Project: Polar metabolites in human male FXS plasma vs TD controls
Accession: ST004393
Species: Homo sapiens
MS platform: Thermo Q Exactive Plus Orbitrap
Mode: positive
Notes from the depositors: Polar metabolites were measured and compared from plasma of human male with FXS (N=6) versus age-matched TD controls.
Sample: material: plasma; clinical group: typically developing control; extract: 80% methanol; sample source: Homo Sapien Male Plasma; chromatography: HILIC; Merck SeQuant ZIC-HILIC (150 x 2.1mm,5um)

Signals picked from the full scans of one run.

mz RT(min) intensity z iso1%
175.110 12.96 1.9e5 - -
160.181 12.96 8.0e4 - -
197.101 12.98 4.3e5 - -
908.994 12.98 1.4e5 - -
966.497 12.98 1.2e5 - -
292.186 13.00 1.6e5 - -
292.197 13.00 9.6e4 - -
194.092 13.00 6.0e4 - -
182.129 13.00 5.7e4 - -
237.080 13.00 5.0e4 - -
158.092 13.03 5.9e5 - -
386.206 13.03 2.2e5 - -
219.083 13.03 1.5e5 - -
238.114 13.03 1.2e5 - -
254.092 13.03 9.6e4 - -
180.135 13.03 7.2e4 - -
230.140 13.03 6.1e4 - -
103.123 13.03 4.8e4 - -
219.109 13.05 4.9e5 - -
965.825 13.05 9.3e4 - -
959.604 13.05 9.0e4 - -
959.157 13.05 8.2e4 3 186
118.090 13.05 7.7e4 - -
212.139 13.05 6.8e4 - -
170.081 13.05 5.2e4 - -
157.108 13.08 1.5e5 - -
979.940 13.08 1.2e5 - -
966.607 13.08 1.1e5 - -
247.176 13.08 9.4e4 - -
187.144 13.08 5.2e4 - -
229.166 13.10 2.1e5 - -
179.154 13.10 1.6e5 - -
175.129 13.10 1.3e5 - -
391.052 13.10 7.8e4 - -
179.090 13.10 6.6e4 - -
175.096 13.10 6.6e4 - -
82.066 13.10 4.8e4 - -
128.107 13.10 4.3e4 - -
908.940 13.12 1.7e5 - -
131.129 13.12 1.2e5 - -
